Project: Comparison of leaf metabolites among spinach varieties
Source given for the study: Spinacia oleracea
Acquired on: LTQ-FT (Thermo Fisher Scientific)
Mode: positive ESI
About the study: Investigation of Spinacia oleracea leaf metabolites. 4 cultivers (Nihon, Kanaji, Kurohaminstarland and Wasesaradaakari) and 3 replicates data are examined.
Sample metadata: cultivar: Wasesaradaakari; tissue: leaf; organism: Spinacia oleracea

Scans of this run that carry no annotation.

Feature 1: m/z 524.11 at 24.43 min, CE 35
Mass	abundance
347.09	999
348.08	627

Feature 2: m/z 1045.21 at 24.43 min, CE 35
Mass	abundance
929.69	999

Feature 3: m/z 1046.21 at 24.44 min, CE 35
Mass	abundance
623.47	158
693.36	448
920.19	999
1018.84	292
1028.30	563

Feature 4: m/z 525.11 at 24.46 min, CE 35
Mass	abundance
347.15	524
348.20	528
349.12	999

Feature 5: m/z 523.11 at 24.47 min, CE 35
Mass	abundance
347.11	999

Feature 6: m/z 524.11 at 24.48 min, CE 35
Mass	abundance
347.14	999
348.14	776

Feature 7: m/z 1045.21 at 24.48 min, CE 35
Mass	abundance
309.14	999

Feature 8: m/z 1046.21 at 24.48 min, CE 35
Mass	abundance
707.38	320
738.35	324
782.41	999

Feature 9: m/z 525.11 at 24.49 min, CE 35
Mass	abundance
347.09	604
348.10	913
349.20	999

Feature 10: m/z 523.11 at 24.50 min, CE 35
Mass	abundance
347.10	999

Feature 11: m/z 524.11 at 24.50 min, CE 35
Mass	abundance
347.14	855
348.13	999

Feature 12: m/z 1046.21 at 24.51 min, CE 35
Mass	abundance
583.69	88
697.33	71
821.59	231
834.38	53
877.88	170
884.15	163
884.85	322
964.60	999
1017.57	335

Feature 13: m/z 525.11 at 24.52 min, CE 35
Mass	abundance
347.09	669
348.09	969
349.08	999

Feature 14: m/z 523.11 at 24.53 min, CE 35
Mass	abundance
347.09	999

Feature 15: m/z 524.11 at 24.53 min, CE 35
Mass	abundance
347.13	587
348.12	999

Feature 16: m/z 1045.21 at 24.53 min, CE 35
Mass	abundance
485.28	306
711.99	277
883.11	999
912.38	453
1000.19	357

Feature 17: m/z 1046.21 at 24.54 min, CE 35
Mass	abundance
583.39	54
790.28	313
844.42	999
946.44	151
970.48	371
990.74	228

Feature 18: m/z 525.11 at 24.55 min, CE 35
Mass	abundance
347.08	564
348.08	703
349.08	999

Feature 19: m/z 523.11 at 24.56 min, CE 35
Mass	abundance
347.07	999

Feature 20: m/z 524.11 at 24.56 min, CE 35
Mass	abundance
347.09	999
348.07	846

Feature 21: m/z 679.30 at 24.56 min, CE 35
Mass	abundance
315.13	30
337.21	23
371.31	42
373.19	27
401.16	52
464.15	182
490.13	185
508.00	93
522.15	999
526.09	30
587.20	28
603.23	49
611.08	70
619.14	37
629.11	169
643.18	561
647.18	893
661.06	72

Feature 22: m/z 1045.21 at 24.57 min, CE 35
Mass	abundance
523.31	535
738.24	854
790.36	999
802.27	577
883.02	859

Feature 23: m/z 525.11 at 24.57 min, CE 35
Mass	abundance
347.08	481
348.06	495
349.15	999

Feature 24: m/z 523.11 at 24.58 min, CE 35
Mass	abundance
347.10	999

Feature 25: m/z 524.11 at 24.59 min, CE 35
Mass	abundance
347.12	999
348.09	942

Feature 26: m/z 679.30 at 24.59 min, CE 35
Mass	abundance
315.21	32
371.19	46
373.18	24
401.17	56
464.29	195
490.19	177
508.14	78
514.21	30
522.12	999
526.14	32
587.34	31
603.10	49
611.19	98
619.17	40
629.13	156
643.14	600
647.14	998
661.11	110

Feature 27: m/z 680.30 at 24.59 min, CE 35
Mass	abundance
372.19	28
402.26	30
464.09	63
465.18	163
490.17	40
491.24	152
509.16	80
522.26	246
523.15	814
588.34	28
604.16	37
612.15	119
620.09	43
630.13	177
644.25	681
647.47	96
648.19	999
662.13	101

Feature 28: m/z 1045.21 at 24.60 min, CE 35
Mass	abundance
485.21	621
621.15	378
678.17	999
754.01	130
896.15	781
926.04	247
985.33	466
1028.05	868

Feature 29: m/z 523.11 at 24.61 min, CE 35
Mass	abundance
347.10	999

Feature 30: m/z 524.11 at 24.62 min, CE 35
Mass	abundance
347.15	999
348.14	915

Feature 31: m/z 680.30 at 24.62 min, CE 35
Mass	abundance
401.11	23
402.21	28
464.30	71
465.18	125
490.15	60
491.13	170
509.05	59
515.12	27
522.15	205
523.12	751
527.16	26
604.39	46
612.17	102
620.09	41
630.12	169
644.10	574
648.22	999
662.07	114

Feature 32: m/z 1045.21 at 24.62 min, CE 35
Mass	abundance
489.51	529
541.86	538
674.04	708
675.04	643
865.10	354
936.16	999
1013.67	608
1027.33	203

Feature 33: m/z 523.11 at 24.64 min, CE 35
Mass	abundance
347.08	999

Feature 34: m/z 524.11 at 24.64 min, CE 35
Mass	abundance
347.13	999
348.12	710

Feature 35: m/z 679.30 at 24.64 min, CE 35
Mass	abundance
315.14	34
337.19	30
371.30	39
401.18	53
464.20	201
490.15	183
508.16	93
514.07	33
522.11	959
526.10	40
587.29	32
603.12	36
611.15	94
619.13	32
629.24	157
643.10	551
647.16	999
661.14	108

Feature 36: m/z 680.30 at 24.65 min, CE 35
Mass	abundance
372.21	28
401.28	27
402.30	29
464.21	40
465.30	142
490.09	40
491.19	153
509.05	69
522.27	293
523.14	692
604.04	28
612.20	99
620.17	32
630.08	163
644.21	586
648.12	999
662.08	133
663.24	25

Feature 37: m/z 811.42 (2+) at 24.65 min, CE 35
Mass	abundance
666.23	122
666.93	38
680.21	449
680.96	163
722.89	150
728.33	49
736.93	999
737.84	52
788.33	129
789.07	50
793.68	64
995.41	36
1065.39	34
1066.49	83
1164.58	64
1165.49	147
1166.47	65
1222.55	77

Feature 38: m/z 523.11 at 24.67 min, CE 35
Mass	abundance
347.08	999

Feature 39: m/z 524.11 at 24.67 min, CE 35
Mass	abundance
347.08	576
348.05	999

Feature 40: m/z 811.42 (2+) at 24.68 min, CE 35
Mass	abundance
666.24	177
680.28	549
681.05	107
722.74	157
723.45	58
728.01	51
736.77	999
737.52	337
788.33	150
789.04	65
793.40	88
794.22	46
995.46	46
1066.43	77
1164.43	59
1165.56	165
1166.63	52
1222.53	86

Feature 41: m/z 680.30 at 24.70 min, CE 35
Mass	abundance
401.31	36
464.34	100
465.31	94
490.12	60
491.21	138
509.11	91
522.40	303
523.16	754
588.28	48
604.35	29
612.25	78
620.07	51
630.13	205
644.17	547
647.15	36
648.28	999
662.17	121
666.62	32

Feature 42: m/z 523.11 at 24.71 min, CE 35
Mass	abundance
347.08	999

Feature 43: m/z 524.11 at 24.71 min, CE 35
Mass	abundance
347.13	455
348.10	999

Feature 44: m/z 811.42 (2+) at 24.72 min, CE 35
Mass	abundance
666.16	178
666.83	55
680.22	535
680.99	145
722.88	219
728.07	80
736.75	999
737.36	235
737.99	45
788.51	206
793.59	100
995.40	36
1066.53	77
1164.49	112
1165.53	191
1166.50	58
1222.50	77
1223.52	35

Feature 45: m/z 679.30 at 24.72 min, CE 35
Mass	abundance
315.20	21
337.26	25
357.17	24
371.07	25
401.18	37
464.27	191
490.21	156
508.11	75
514.24	29
522.16	721
587.16	28
603.14	30
611.15	94
619.17	44
629.11	163
643.18	386
647.18	999
661.11	121

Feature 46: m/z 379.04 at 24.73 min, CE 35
Mass	abundance
310.04	358
310.98	999

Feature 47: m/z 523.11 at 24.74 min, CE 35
Mass	abundance
347.05	999

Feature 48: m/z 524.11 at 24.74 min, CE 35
Mass	abundance
347.08	918
348.07	999

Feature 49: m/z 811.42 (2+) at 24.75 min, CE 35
Mass	abundance
666.21	127
680.20	558
680.97	156
722.74	169
723.42	56
736.42	428
737.04	999
788.27	192
789.01	54
793.63	70
994.40	45
1065.49	54
1066.48	63
1164.52	122
1165.51	176
1166.58	43
1221.63	47
1222.57	68

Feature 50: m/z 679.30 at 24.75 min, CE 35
Mass	abundance
315.23	24
337.23	19
357.04	14
369.12	15
401.13	46
433.10	13
464.23	141
490.19	118
508.04	73
522.11	511
587.14	21
603.15	33
611.20	78
619.32	20
629.22	143
643.21	195
647.17	999
661.16	52

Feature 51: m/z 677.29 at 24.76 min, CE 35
Mass	abundance
388.90	79
464.16	305
496.98	80
501.31	74
520.24	283
521.45	150
522.32	999
530.10	127
609.30	74
617.20	96
623.62	103
627.44	79
639.32	142
641.31	164
645.21	318
650.37	234
655.50	108
659.15	926

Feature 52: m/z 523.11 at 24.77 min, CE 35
Mass	abundance
347.08	999

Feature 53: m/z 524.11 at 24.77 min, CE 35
Mass	abundance
347.14	999
348.14	845

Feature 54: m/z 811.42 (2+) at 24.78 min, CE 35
Mass	abundance
666.13	97
666.91	31
679.91	115
680.51	351
722.73	112
723.48	48
728.03	36
736.95	999
788.52	149
793.49	65
995.49	30
1065.51	43
1066.43	49
1164.52	60
1165.55	184
1166.56	56
1221.62	31
1222.53	52

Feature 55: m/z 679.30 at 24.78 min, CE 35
Mass	abundance
299.20	15
315.21	19
337.27	18
401.16	51
464.27	213
482.29	17
490.19	131
508.03	68
514.22	15
522.11	354
587.19	33
603.17	37
611.17	76
619.18	31
629.14	133
643.15	94
647.14	999
661.15	35

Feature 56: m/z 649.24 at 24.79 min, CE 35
Mass	abundance
191.38	293
235.07	550
249.15	970
251.19	268
261.07	999
261.68	247
291.29	943
333.00	235
357.10	213
419.16	377
437.03	665
455.18	859
473.20	815
613.39	216
617.22	344
621.43	288
631.10	813
633.22	205

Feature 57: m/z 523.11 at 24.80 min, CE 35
Mass	abundance
347.07	999

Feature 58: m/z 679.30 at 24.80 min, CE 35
Mass	abundance
315.11	24
337.25	24
357.06	12
401.16	55
464.29	192
482.01	13
490.10	164
508.01	80
522.14	350
587.25	25
603.25	47
611.25	65
619.15	23
628.59	13
629.21	106
643.25	85
647.16	999
661.05	42

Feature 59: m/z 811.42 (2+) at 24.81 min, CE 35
Mass	abundance
666.18	152
666.91	50
680.35	733
722.84	119
727.69	56
728.60	42
736.73	999
737.45	336
788.51	238
793.17	57
793.99	91
1065.41	43
1066.43	76
1164.65	128
1165.58	177
1166.58	58
1221.43	55
1222.50	99

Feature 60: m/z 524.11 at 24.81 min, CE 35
Mass	abundance
347.09	999
348.09	708

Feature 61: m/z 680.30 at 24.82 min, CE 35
Mass	abundance
401.18	26
402.15	36
464.06	59
465.16	139
490.15	44
491.16	124
508.14	40
509.04	65
522.13	79
523.13	249
604.17	50
612.12	75
620.17	24
630.26	137
644.13	89
647.51	112
648.17	999
662.12	38

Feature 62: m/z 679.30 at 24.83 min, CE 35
Mass	abundance
299.15	16
315.14	18
337.21	23
401.13	55
464.15	187
490.14	145
507.52	16
508.12	86
514.07	16
522.12	326
587.17	22
603.17	34
611.12	59
619.08	24
629.26	150
643.15	72
647.19	999
661.09	27

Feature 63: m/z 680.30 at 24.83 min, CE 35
Mass	abundance
401.11	27
402.17	45
464.39	58
465.24	121
490.26	53
491.12	129
508.06	23
508.97	72
522.20	87
523.17	291
604.15	47
612.26	74
620.13	21
630.09	160
644.19	90
647.59	141
648.21	999
662.20	37

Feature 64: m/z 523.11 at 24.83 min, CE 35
Mass	abundance
347.12	999

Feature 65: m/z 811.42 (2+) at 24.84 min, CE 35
Mass	abundance
666.49	135
680.36	648
722.77	128
728.47	34
736.79	999
737.49	186
788.47	194
793.65	90
801.85	29
995.47	32
1065.44	37
1066.47	75
1164.50	92
1165.46	169
1166.50	42
1221.67	36
1222.58	92
1223.57	28

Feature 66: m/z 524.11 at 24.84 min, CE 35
Mass	abundance
347.13	566
348.10	999

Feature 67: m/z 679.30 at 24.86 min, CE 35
Mass	abundance
315.14	26
337.23	23
357.16	15
401.12	62
464.24	172
482.24	14
490.14	136
508.03	94
514.14	19
522.15	335
587.33	21
603.10	37
611.26	52
619.19	28
629.17	131
643.10	64
647.23	999
661.16	26

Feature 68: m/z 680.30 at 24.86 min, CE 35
Mass	abundance
315.24	16
401.13	22
402.13	37
464.22	44
465.19	115
490.12	35
491.13	100
507.93	25
509.05	58
522.24	88
523.23	246
588.15	21
604.23	40
612.21	65
630.08	145
644.12	85
648.13	999
662.13	33

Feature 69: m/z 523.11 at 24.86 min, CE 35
Mass	abundance
347.10	999

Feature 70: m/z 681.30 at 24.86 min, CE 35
Mass	abundance
403.12	28
464.19	32
465.18	58
466.19	79
491.21	42
492.23	84
509.17	27
510.04	46
522.01	27
523.08	79
524.12	212
605.17	36
613.39	36
631.18	129
645.28	49
647.37	31
649.12	999
663.21	32

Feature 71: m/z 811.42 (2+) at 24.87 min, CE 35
Mass	abundance
665.78	43
666.45	121
680.16	458
681.03	119
722.82	127
728.06	62
736.68	999
737.44	225
788.42	186
793.17	46
793.86	42
995.42	38
1065.51	58
1066.43	55
1164.50	99
1165.53	164
1221.50	43
1222.56	78

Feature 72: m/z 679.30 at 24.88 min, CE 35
Mass	abundance
299.04	14
315.28	24
337.17	22
401.16	46
432.83	12
464.23	167
482.22	21
490.12	144
508.08	64
522.19	315
587.28	20
603.11	43
611.09	73
619.11	24
629.20	130
643.19	71
647.18	999
661.13	29

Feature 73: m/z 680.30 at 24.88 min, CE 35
Mass	abundance
401.11	24
402.13	26
464.14	61
465.22	119
490.42	47
491.16	109
508.20	26
509.06	55
522.30	83
523.22	241
588.07	20
604.29	32
612.16	65
620.17	25
630.20	129
644.25	67
648.09	999
662.15	40

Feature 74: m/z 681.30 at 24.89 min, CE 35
Mass	abundance
402.15	22
403.14	22
465.30	51
466.27	97
490.23	22
491.21	54
492.22	93
510.06	45
522.09	31
523.11	90
524.18	214
605.06	42
613.31	53
621.05	24
631.09	103
645.09	76
649.14	999
663.10	36
